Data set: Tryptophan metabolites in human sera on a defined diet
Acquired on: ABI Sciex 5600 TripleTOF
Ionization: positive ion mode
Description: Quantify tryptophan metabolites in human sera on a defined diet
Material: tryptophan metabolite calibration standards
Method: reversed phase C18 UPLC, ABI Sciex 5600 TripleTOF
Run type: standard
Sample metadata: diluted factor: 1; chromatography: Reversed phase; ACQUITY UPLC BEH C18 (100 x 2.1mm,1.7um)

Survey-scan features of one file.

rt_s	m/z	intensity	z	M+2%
214	184.980	1.6e2	-	-
214	327.120	1.6e2	-	-
214	237.968	1.6e2	-	-
214	464.499	1.5e2	-	-
214	381.326	1.5e2	-	-
214	218.953	1.5e2	-	-
214	197.116	1.5e2	-	-
214	163.130	1.5e2	-	-
214	270.313	1.3e2	-	-
214	154.101	1.3e2	-	-
214	185.905	1.3e2	-	-
214	242.918	1.3e2	-	-
214	172.116	1.2e2	-	-
214	140.976	1.2e2	-	-
214	111.090	1.1e2	-	-
214	135.130	1.1e2	-	-
214	131.942	1.1e2	-	-
214	105.944	1.1e2	-	-
214	121.076	1.1e2	-	-
214	101.069	1.0e2	-	-
214	213.910	1.0e2	-	-
214	286.955	1.0e2	-	-
214	173.980	6.7e1	-	-
214	168.120	6.5e1	-	-
216	97.073	5.0e1	-	-
216	71.054	5.0e1	-	-
216	84.087	3.6e1	-	-
219	158.017	2.2e2	-	-
219	372.147	2.1e2	-	-
219	196.908	2.1e2	-	-
219	234.122	2.0e2	-	-
219	125.977	2.0e2	-	-
219	245.911	1.8e2	-	-
219	141.085	1.8e2	-	-
219	184.905	1.6e2	-	-
219	138.070	1.6e2	-	-
219	132.977	1.5e2	-	-
219	81.058	1.5e2	-	-
219	155.987	1.4e2	-	-
219	86.102	1.4e2	-	-
